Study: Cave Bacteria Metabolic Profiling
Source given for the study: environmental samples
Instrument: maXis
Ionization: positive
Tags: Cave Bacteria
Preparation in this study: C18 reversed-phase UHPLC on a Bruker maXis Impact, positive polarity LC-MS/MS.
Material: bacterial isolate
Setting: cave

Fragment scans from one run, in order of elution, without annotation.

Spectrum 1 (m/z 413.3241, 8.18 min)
93.0662 11
105.0700 11
111.1143 14
122.1012 8
123.0784 9
125.0333 7
135.0862 8
140.0838 8
144.9698 8
149.1277 8
151.0784 8
152.0401 8
196.0325 8
206.1254 8
207.0539 8
225.1194 8
242.9077 10
243.1277 8
246.0187 8
252.9667 10
279.0735 10
301.1388 11
303.2138 8
327.1964 8
339.2645 9
345.2106 10
345.9348 8
413.3203 100

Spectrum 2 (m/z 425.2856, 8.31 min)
119.0824 5
121.0973 4
146.9101 4
149.1277 5
157.1066 8
170.0386 5
171.9960 4
174.0091 5
175.0806 6
205.8886 5
213.1243 4
261.1346 4
263.8204 6
272.1996 4
283.0559 5
301.2959 4
305.0615 4
324.1546 4
324.7991 5
328.3193 5
337.1809 4
355.9626 6
356.2479 4
358.1112 4
360.2208 4
381.2381 4
414.6574 4
425.2875 100

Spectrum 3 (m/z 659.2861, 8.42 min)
132.1053 12
163.7932 10
184.8879 11
229.1246 10
277.1443 10
281.2028 11
300.7923 9
305.2385 10
306.2430 10
312.0410 10
321.2372 18
321.9787 10
327.2229 22
328.2317 23
329.2383 10
331.2216 11
335.2526 11
336.1304 10
337.1443 10
357.2004 12
361.0549 11
381.2433 10
381.3351 10
423.2058 9
501.0034 10
559.4118 12
563.5048 10
659.2840 100

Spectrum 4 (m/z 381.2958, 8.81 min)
93.0680 22
97.1036 29
109.1035 28
111.0813 23
133.9945 25
135.1187 24
139.1044 29
149.1246 22
163.1678 23
170.1576 24
195.1177 23
195.1705 24
198.1923 23
210.0938 27
211.1554 26
211.2074 28
212.2313 24
214.2563 60
233.2438 27
236.1152 22
252.0631 26
287.1839 32
301.2507 24
317.3158 22
338.3419 56
340.2535 28
342.1554 23
381.2916 100

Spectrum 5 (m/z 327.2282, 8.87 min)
81.0690 16
83.0841 11
93.0679 11
95.0883 13
98.9611 13
98.9849 10
107.0884 13
110.0627 10
121.0700 9
121.0971 9
121.1190 11
124.0880 15
137.0581 9
145.0988 10
158.1615 9
163.1449 10
173.8515 9
181.0668 9
182.0605 12
218.8848 10
230.0518 9
238.1138 11
255.2096 9
285.2752 11
299.1290 9
309.2133 9
325.2084 13
327.2285 100

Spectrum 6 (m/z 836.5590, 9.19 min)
85.1031 11
97.1041 8
103.0427 8
107.1131 9
109.1117 10
123.1047 7
137.1350 13
153.1325 9
177.0849 7
178.0994 7
181.9533 13
198.9681 8
233.9515 8
239.2417 10
247.2304 11
265.2577 9
274.9674 9
313.2687 12
375.1992 7
385.7489 8
483.7092 7
536.9889 7
577.5175 100
578.5228 55
579.5228 16
581.7640 7
639.2510 7
836.5488 8

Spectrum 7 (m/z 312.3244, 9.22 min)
87.0752 8
93.0736 10
102.0879 12
116.1160 11
122.0899 8
125.1152 8
135.0801 9
138.1235 11
139.1299 10
142.0784 9
144.1329 9
144.1473 9
144.9646 8
149.0250 8
149.1078 9
149.1297 9
158.0738 8
167.0908 9
177.1657 9
200.2146 9
201.0959 8
203.1023 8
206.0676 9
255.1045 8
270.2705 9
284.2916 8
310.3050 18
312.3235 100

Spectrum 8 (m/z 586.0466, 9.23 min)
125.9950 8
154.0980 10
177.0846 10
189.0894 9
203.9672 8
245.9307 12
248.9888 8
269.9330 12
273.1243 9
284.7832 9
289.1167 10
329.9552 12
349.9530 8
385.0071 11
387.1707 9
417.0402 8
433.9694 9
456.9877 8
459.2383 10
475.9875 16
476.3962 8
494.0002 8
539.9968 10
540.9844 8
558.0135 100
559.0128 10
583.3446 13
586.0523 45

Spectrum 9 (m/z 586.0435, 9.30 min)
137.1301 13
143.9965 13
144.0303 15
158.1063 15
161.0896 15
163.0685 18
163.1091 13
177.1137 13
207.1048 13
227.8889 13
269.9406 13
311.1384 13
323.1522 14
329.9626 28
331.1733 14
331.9568 13
367.9790 13
391.9807 16
392.0319 14
394.9497 16
413.9782 17
476.0027 23
488.4679 14
531.3190 14
558.0118 100
558.0801 18
559.0181 21
586.0464 46

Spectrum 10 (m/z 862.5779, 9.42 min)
81.0725 6
96.9446 5
97.1032 6
103.0381 5
110.1064 5
135.1187 6
163.1477 6
165.1566 5
181.1656 5
234.0181 5
236.0293 5
247.2428 10
265.2477 8
266.2560 8
282.0356 8
321.3058 5
339.2884 15
364.2033 5
427.1682 5
473.1729 5
475.3132 5
521.4504 8
523.4771 9
603.5300 100
604.5386 32
605.5523 11
622.8226 5
819.3658 6

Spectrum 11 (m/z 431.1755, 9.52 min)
90.9723 4
109.0991 4
123.9639 4
143.0183 4
149.1321 3
154.1400 3
185.1334 4
192.0695 4
194.9938 3
196.1544 3
214.9878 3
233.0703 5
243.8497 4
246.1271 3
257.1883 3
265.1903 3
302.1478 3
313.2949 3
327.2350 3
329.2049 3
339.1940 4
343.2255 3
411.3887 3
415.1476 8
416.1460 7
418.1329 4
429.3552 4
431.1769 100

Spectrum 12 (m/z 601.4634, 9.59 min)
82.9645 3
155.0743 3
157.1356 2
190.9116 3
197.1217 3
220.1333 3
233.1189 2
242.8916 2
245.1397 2
246.8356 2
281.1554 2
293.2176 2
296.8846 3
301.2019 4
303.1023 3
305.2134 2
323.2632 2
323.8066 3
390.0824 2
405.9200 2
420.8730 3
437.1141 3
473.3081 3
543.6927 2
558.0198 5
596.4540 3
599.4968 2
601.4626 100

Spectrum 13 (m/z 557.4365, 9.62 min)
95.0845 1
134.0196 1
144.9120 1
154.1129 1
164.1491 1
167.1038 1
179.9530 1
195.1146 1
205.0788 1
211.0973 1
222.1226 1
245.1156 1
250.1790 1
261.2624 1
319.2195 1
321.1437 1
338.1917 1
372.0942 1
376.3278 1
391.3240 1
404.9514 1
431.3607 2
493.0962 1
527.2812 1
544.1841 1
554.1147 1
555.3978 2
557.4363 100

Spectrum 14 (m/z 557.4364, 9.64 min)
97.1012 1
123.1288 1
149.0933 1
165.0928 1
191.9099 1
238.1228 1
245.1303 1
251.1231 1
271.2028 1
276.1088 1
277.1071 1
279.1359 1
289.1709 1
292.2177 1
329.0931 1
334.8407 1
360.1820 1
361.2429 1
369.4459 1
369.8163 1
399.2839 1
438.1203 1
469.3852 1
492.3637 1
528.5600 1
555.2760 1
555.3179 1
557.4353 100

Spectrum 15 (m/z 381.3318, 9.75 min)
96.0871 13
97.0659 12
101.0422 11
107.0492 11
107.0883 10
111.0805 11
111.1370 13
114.1029 12
121.1024 10
123.1155 24
149.1248 11
153.1348 19
163.1486 12
169.1424 13
177.1693 10
198.1864 10
203.8736 13
235.2329 11
244.1820 12
247.2136 11
251.0727 11
263.2001 11
303.2982 11
326.1788 12
339.2353 10
341.1995 12
346.8329 11
381.3308 100

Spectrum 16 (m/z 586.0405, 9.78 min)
91.0576 13
95.0825 10
125.9883 10
141.0733 10
167.9953 9
175.0459 9
175.1537 9
178.9198 10
203.0882 12
206.9704 10
213.2195 10
229.1540 10
253.1589 10
285.8779 10
289.9448 16
308.9438 9
327.2171 9
355.3544 10
393.9660 12
395.2422 12
413.9682 12
416.9713 9
431.9966 9
455.9781 25
475.9939 29
558.0130 100
559.0251 16
586.0438 36

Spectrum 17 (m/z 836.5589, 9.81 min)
123.1189 10
135.1218 11
137.1405 13
226.9597 9
239.2335 13
265.2534 22
284.8146 13
293.0031 9
313.2685 16
316.9097 15
358.2042 11
415.1307 11
445.1339 15
461.1318 9
472.8498 9
523.4467 15
560.3745 11
577.5171 100
577.5845 11
577.6304 17
578.5212 40
579.5179 11
580.3356 10
748.3309 10
791.3511 24
792.3646 11
805.4253 10
836.5646 12

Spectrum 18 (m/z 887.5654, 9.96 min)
164.0067 4
175.1328 4
191.9899 3
192.9054 4
195.0022 9
225.1310 3
245.1118 4
282.0308 8
282.0630 5
316.9084 4
317.2872 3
340.1762 4
349.2696 3
354.3064 3
387.2690 4
443.1444 4
455.1333 4
458.1364 3
483.2982 4
507.3448 4
523.4708 6
524.4624 4
717.4650 14
718.4805 5
719.4818 4
740.4348 5
744.4807 4
887.5677 100

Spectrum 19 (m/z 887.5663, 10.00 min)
114.1030 9
164.0245 11
184.8875 9
188.0906 10
190.9048 9
192.0808 9
195.0015 32
199.1924 9
227.2056 8
233.1252 8
243.0707 9
282.0360 12
283.0426 12
327.2390 9
335.1538 10
374.2179 9
374.2525 9
453.0873 9
475.2450 9
523.4769 11
545.4187 9
634.9260 8
717.4696 9
718.4659 15
739.4541 17
741.5188 10
885.5880 8
887.5648 100

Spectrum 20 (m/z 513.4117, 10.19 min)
95.0846 12
98.0674 11
102.0539 12
169.0987 9
182.1920 8
204.1010 11
211.1466 14
229.1634 10
245.0808 9
256.2587 10
265.1810 10
275.8780 10
307.7785 11
309.8184 10
321.2439 8
321.2688 9
327.2104 10
343.2297 9
368.1482 12
394.2318 9
402.2046 9
402.3441 11
425.1241 9
440.2079 12
470.1743 10
471.8006 11
511.3196 9
513.4099 100

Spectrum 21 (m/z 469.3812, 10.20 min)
109.0972 8
144.0425 5
155.1091 5
161.1327 7
189.0105 9
195.9821 6
205.0819 6
223.0986 6
241.9449 6
243.0995 6
261.1133 5
271.1540 6
274.0980 6
287.1804 5
288.0670 5
301.1402 5
325.2178 6
330.1546 6
351.2488 5
412.3011 6
421.3018 6
448.4327 5
453.3626 6
466.5389 5
467.3081 6
467.5308 8
467.8110 5
469.3854 100

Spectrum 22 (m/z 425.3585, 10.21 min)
114.0903 17
120.0821 10
141.0924 10
143.1635 10
159.0001 10
167.1158 10
171.0819 12
180.9840 10
186.9719 11
189.1253 10
199.1522 12
201.0202 10
211.1351 19
219.1732 11
234.1370 13
245.1275 12
245.1991 12
283.2662 12
285.2199 12
323.2350 10
367.2867 11
368.2588 10
373.1345 10
387.2301 11
387.3239 11
422.3095 15
423.3107 23
425.3596 100

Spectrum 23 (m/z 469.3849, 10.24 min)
82.9484 7
114.0925 6
162.8024 7
167.0784 6
212.0663 7
224.1480 7
238.0619 6
273.1377 5
277.2036 5
289.1005 6
300.1684 8
303.1201 7
330.1584 6
351.2677 5
359.1196 6
365.8902 5
369.2782 6
396.1999 7
409.1349 6
421.2449 5
421.3021 6
425.1132 6
425.2730 11
426.0358 5
426.3929 6
450.3460 6
467.2009 6
469.3813 100

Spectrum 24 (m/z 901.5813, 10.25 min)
82.0709 6
97.1014 10
98.1029 4
109.0226 5
111.1120 4
129.1316 4
137.0979 5
138.0374 5
157.1384 4
197.9293 7
208.9631 5
226.2212 4
283.8990 4
297.1901 4
315.2681 4
327.2574 5
369.2821 4
369.7903 5
388.2676 5
389.2671 4
467.1495 4
492.0164 4
515.2606 4
523.4797 12
529.0273 5
591.7024 4
603.5493 5
901.5827 100

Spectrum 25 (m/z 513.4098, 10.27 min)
96.0914 10
107.0515 13
110.0711 10
130.0276 12
134.0843 10
163.9229 11
165.1595 11
168.9102 12
173.1369 11
189.0599 10
190.9037 11
208.9200 10
211.1450 10
228.0996 10
250.8654 10
283.1794 10
295.2025 10
318.7892 15
339.1985 13
343.2212 10
351.2454 10
381.2145 10
397.8040 10
408.1948 11
433.1759 11
465.3040 13
511.4189 10
513.4094 100

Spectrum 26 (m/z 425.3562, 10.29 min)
107.0824 10
110.0586 10
114.0925 9
116.0692 10
121.0666 10
143.0043 8
148.1219 10
156.1458 9
158.2070 8
161.0697 8
169.0472 9
183.0168 9
183.0652 9
187.1406 9
193.0464 9
199.0132 8
205.0251 9
228.0876 9
245.1900 9
255.1655 12
289.2391 9
290.2203 8
291.3083 10
298.1953 8
341.1194 9
381.2960 9
423.3324 17
425.3590 100

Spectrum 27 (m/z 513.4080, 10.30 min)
97.1014 10
125.0799 10
131.0860 9
165.0854 8
183.0813 8
191.1455 11
195.1844 9
202.2143 8
226.8914 8
237.9853 11
246.1433 8
259.0891 9
259.1275 9
318.7977 8
319.7958 8
327.2394 9
343.2064 8
345.2271 10
348.2529 8
353.2077 8
367.1080 8
381.1835 11
412.3014 9
428.3654 8
452.9948 8
457.3374 8
497.0689 9
513.4114 100

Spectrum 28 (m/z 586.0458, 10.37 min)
80.9492 14
118.1017 14
123.0540 17
138.9075 15
151.1078 14
182.1889 16
218.1621 13
233.1375 14
246.8391 14
257.1314 18
267.9396 15
269.9298 13
274.9280 13
329.9650 16
331.2029 13
340.2021 20
349.9724 14
353.1365 14
360.1902 13
393.9685 13
394.0070 14
411.9905 16
415.2650 14
417.1994 13
455.9868 31
525.3423 15
558.0139 100
586.0452 38

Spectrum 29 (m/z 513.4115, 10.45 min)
134.1027 10
175.0701 7
214.1439 8
221.1288 8
223.0869 8
233.1861 7
235.0201 9
257.2694 9
262.8396 8
290.8020 9
299.8276 8
301.1300 8
301.1749 7
322.3245 8
325.9964 7
328.2289 9
336.7924 8
338.8214 8
343.1342 9
343.2189 8
347.2002 7
355.9812 9
408.4036 9
457.4394 12
467.3600 8
470.3470 8
511.3739 12
513.4081 100

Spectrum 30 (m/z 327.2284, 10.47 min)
96.0836 10
97.1093 12
102.0942 10
109.0973 10
111.1247 9
115.9628 8
118.0650 7
148.9796 8
149.1009 8
150.0247 7
158.1467 8
186.2281 9
203.1453 8
219.1185 8
233.8951 8
240.1182 11
241.1651 9
246.1995 9
251.9118 9
257.2622 7
265.0259 8
281.1612 9
282.2770 11
283.2068 8
284.2936 8
299.2119 8
325.2119 10
327.2274 100

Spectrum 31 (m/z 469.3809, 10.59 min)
104.0091 7
122.0990 5
133.0895 5
151.1052 5
160.9840 5
199.0777 5
233.0799 5
238.9460 6
242.2760 5
245.0499 5
270.3104 5
271.8945 5
287.1788 7
288.1778 8
293.2148 6
301.1473 6
303.1508 6
303.2298 5
306.2185 5
341.8284 6
354.9844 4
357.2125 5
389.1455 5
393.9914 6
425.4331 5
466.4903 6
467.2897 5
469.3817 100

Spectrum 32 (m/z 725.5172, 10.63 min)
97.1015 5
110.0316 4
115.9686 4
119.0889 5
123.1162 4
144.0546 4
157.0588 4
164.0121 4
168.0692 4
170.9574 5
233.1225 6
299.1020 5
300.2926 4
321.1446 5
364.2877 4
365.2273 4
461.3161 5
483.2895 32
484.2981 13
485.3946 5
551.4932 5
552.6949 4
682.3364 4
685.4258 7
686.4413 9
722.4795 5
723.4785 5
725.5138 100

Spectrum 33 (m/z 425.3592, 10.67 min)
110.0358 8
128.9871 10
132.1008 11
140.9794 9
142.9759 9
143.0044 8
158.9940 11
159.9945 9
167.0253 9
167.9764 11
170.9990 8
174.0091 8
174.9995 9
176.9900 10
187.0018 8
195.1429 9
229.0434 9
258.1143 9
283.1270 9
289.1244 9
300.2410 8
310.2144 9
335.1581 15
343.1971 12
369.2136 9
379.1567 8
423.3409 12
425.3602 100

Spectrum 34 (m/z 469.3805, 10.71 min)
82.9448 8
104.9702 14
121.9805 9
160.9791 8
161.0043 6
191.0055 8
203.0180 7
206.2053 6
209.0782 8
211.1383 7
218.0743 6
225.0330 7
251.0829 6
255.0545 6
257.0807 7
259.9058 6
271.1250 7
275.2020 6
287.1733 9
299.1742 6
315.1352 7
351.2084 7
369.3015 8
383.1734 6
421.2600 6
467.5088 7
467.5430 7
469.3834 100

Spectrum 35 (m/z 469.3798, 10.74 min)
104.9743 5
119.0846 5
142.1381 6
144.9363 6
151.1517 4
157.0190 4
171.0028 7
172.9566 4
184.0564 4
190.9975 5
199.0236 5
199.1311 5
217.0921 6
225.0449 5
244.0709 6
284.9653 4
287.1704 25
288.1771 4
310.2319 5
329.2564 5
335.1363 5
343.1798 5
349.1923 6
349.3112 5
375.2409 5
377.2471 5
467.4030 5
469.3839 100

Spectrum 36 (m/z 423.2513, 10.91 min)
98.9752 43
116.9671 47
131.0007 63
131.0338 48
141.0242 53
155.0029 77
155.0324 93
157.0092 60
158.9943 67
160.9665 42
167.0230 50
169.0165 61
170.9930 96
172.9938 73
174.9970 84
175.0280 42
181.0492 66
185.0113 59
189.0078 48
195.0676 100
200.9924 47
213.0482 50
237.1143 49
241.1577 45
265.0585 44
267.1207 43
341.1960 84
421.2342 47

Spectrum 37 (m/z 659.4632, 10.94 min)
90.9764 5
135.0806 6
170.0386 7
205.0958 5
211.1470 7
231.9769 5
247.2084 7
268.2232 7
303.2243 5
322.8890 7
327.2318 5
329.2673 7
330.2347 5
331.9744 6
339.2025 7
347.2895 6
373.2271 6
395.2356 6
419.2666 12
448.3451 6
453.2437 6
493.2169 5
551.3222 6
563.9581 5
598.8321 5
657.4271 8
657.4849 7
659.4634 100

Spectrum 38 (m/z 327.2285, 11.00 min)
100.0738 7
115.9627 17
116.9920 8
119.0868 8
150.0370 7
155.1020 11
174.9957 7
175.8732 10
190.1384 7
192.8723 8
194.8684 9
200.1591 7
202.8625 10
205.8943 8
206.8652 9
212.8691 8
215.8893 21
220.8727 24
230.8705 20
233.8978 17
238.8747 10
243.8811 24
245.8815 9
253.9055 10
259.2109 7
261.8906 12
325.2141 20
327.2288 100

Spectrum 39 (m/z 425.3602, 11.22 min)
117.9616 11
118.9654 23
130.9993 10
140.9996 13
143.0000 16
158.9939 18
159.9795 10
169.0300 14
170.9949 25
172.9899 16
174.9971 16
176.9860 13
181.0531 21
185.0124 19
186.0087 14
186.9821 16
189.0044 20
191.0001 10
199.0025 18
199.0216 15
200.9912 14
221.0789 12
243.0629 13
297.1253 11
339.1735 13
341.2049 17
343.1992 12
425.3604 100

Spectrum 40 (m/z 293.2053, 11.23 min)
96.0857 10
107.0476 10
113.0103 8
115.9643 97
117.9592 100
118.9667 8
119.9547 19
119.9735 7
128.9656 9
133.9715 20
135.0853 8
137.0725 7
146.9608 8
149.1400 8
151.0785 8
166.1370 8
177.0933 7
180.9924 11
181.0486 8
203.0153 8
204.0220 8
211.9476 7
212.9513 9
229.9590 23
239.1738 9
254.8643 12
268.0931 8
279.0971 10

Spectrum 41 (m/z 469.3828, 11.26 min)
118.9806 6
141.9819 7
152.9977 6
170.9907 6
173.0562 6
174.9856 6
178.9764 6
185.0101 6
187.0050 11
189.0044 12
199.0283 21
200.9951 7
203.0295 8
213.0344 6
229.0316 7
281.9803 6
303.1449 6
332.0254 7
333.1709 6
336.1673 7
339.1783 6
341.0944 7
342.3510 6
342.7373 6
466.9828 6
467.2317 6
467.5362 7
469.3843 100

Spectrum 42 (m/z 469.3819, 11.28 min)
121.1024 8
131.0047 7
141.0715 7
158.9999 7
170.9980 11
173.0091 7
173.0483 8
181.0567 8
185.0089 11
195.0692 6
197.0089 10
199.0347 6
205.0257 7
213.0462 10
227.0385 7
237.0973 12
251.0737 6
269.1592 6
271.3152 7
322.2467 7
335.1536 7
337.1719 10
341.1922 11
346.9120 8
375.2528 6
430.1454 7
467.4211 8
469.3850 100

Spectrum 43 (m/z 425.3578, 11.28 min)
116.9815 23
131.0014 24
141.0217 32
142.9848 19
145.0213 31
155.0166 17
157.9796 20
158.9917 18
167.0063 22
167.0274 18
170.9885 20
172.9997 23
174.9893 20
176.9890 19
177.9939 23
184.9863 18
185.0112 18
189.0051 46
190.0126 23
191.0001 26
199.0237 21
201.0190 27
213.0389 24
341.1966 27
343.1889 22
359.2130 17
377.2785 17
425.3572 100

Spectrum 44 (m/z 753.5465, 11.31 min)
110.9133 13
111.1249 15
124.1216 14
158.9780 13
190.9025 12
195.0026 36
203.0538 15
205.1251 14
248.9804 12
291.2385 14
299.2020 12
299.2501 18
314.1905 14
367.1619 14
369.1989 13
425.3722 12
483.2847 23
511.3194 17
512.3407 13
523.4672 15
561.4784 19
583.4695 12
591.6162 12
704.4509 14
712.3816 13
750.5045 13
751.5393 22
753.5475 100

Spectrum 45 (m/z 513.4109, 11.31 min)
114.0269 8
135.1130 9
167.0170 11
172.0013 8
182.9579 8
188.0366 10
189.0082 9
199.0533 10
199.1004 8
219.0854 9
228.2771 10
256.2663 33
270.0887 9
283.2589 13
289.0773 9
290.0989 9
297.1425 9
299.1897 12
327.1824 8
327.2270 13
343.2336 10
351.2459 10
399.0664 9
424.8271 8
426.7960 11
469.3008 12
511.3927 10
513.4103 100

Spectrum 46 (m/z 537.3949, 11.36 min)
90.9745 10
109.0850 13
141.0007 14
155.0377 13
175.0166 10
180.1697 10
209.9761 12
211.0432 10
252.8911 10
256.2688 18
282.0270 10
284.2881 11
301.1891 11
301.2168 20
330.2493 11
336.8053 10
343.2172 22
353.1372 10
367.2000 10
369.2036 11
371.2257 11
403.1589 11
489.3205 11
533.7477 12
535.2183 12
535.3231 35
535.3884 10
537.3920 100

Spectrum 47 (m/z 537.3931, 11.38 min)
171.0615 8
206.9140 8
223.0487 8
233.1987 7
270.0298 7
283.3003 7
287.0026 7
311.2928 7
318.7784 7
325.2052 8
325.8139 8
343.2195 7
354.8228 10
373.2582 7
407.6935 7
408.7980 9
411.2896 7
417.2083 8
417.2611 8
421.1356 8
426.7795 9
434.3108 7
439.8086 9
466.2227 9
469.2233 7
471.8017 7
535.3234 24
537.3932 100

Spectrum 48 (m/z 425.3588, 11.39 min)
126.9814 19
127.9811 14
142.9977 17
147.0057 15
153.0191 16
158.9956 19
160.9924 15
167.0379 14
170.9953 36
171.0239 20
173.0061 26
174.9911 26
176.9831 21
181.0513 25
183.0428 17
185.0133 28
185.0475 15
186.9991 19
189.0057 30
191.0029 23
199.0270 15
244.0928 16
253.0705 14
337.1678 20
341.1896 24
343.1880 16
359.2103 31
425.3572 100

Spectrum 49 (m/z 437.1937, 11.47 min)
128.9828 12
140.0182 14
148.1271 17
170.0103 14
173.0058 25
174.0119 12
181.0540 12
186.0169 13
189.0111 15
197.1366 12
199.0276 17
209.1072 13
213.0402 14
228.0640 13
255.0643 12
267.1105 13
301.1341 13
303.1165 12
313.1591 12
327.2868 13
333.1782 13
334.1586 12
349.1830 18
355.1717 15
356.1891 13
391.1643 16
435.3216 19
437.1903 100

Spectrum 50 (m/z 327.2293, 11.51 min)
109.1037 7
115.9656 17
116.9672 8
118.9711 12
123.9689 7
126.9668 9
161.1357 8
192.8733 7
204.8594 9
210.8840 11
215.8899 18
220.8681 14
222.8676 7
230.8734 13
232.8602 9
233.8983 31
234.8996 9
235.8903 7
236.8949 9
238.8809 12
240.8762 11
243.8852 19
245.8752 10
253.9079 9
261.8956 11
262.9142 7
325.2166 9
327.2286 100

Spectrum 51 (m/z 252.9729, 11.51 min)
76.9336 12
94.0623 13
115.9645 68
116.0009 7
116.9716 14
117.9603 100
118.9709 8
119.9540 20
123.1116 12
125.9595 10
133.1058 11
133.9746 19
135.9766 12
140.9842 8
148.9556 9
153.9359 9
153.9729 8
157.0964 12
166.9862 10
167.0582 12
170.1036 9
173.0117 13
185.8814 8
193.1269 8
195.1108 13
198.0948 8
209.0698 8
210.1317 9
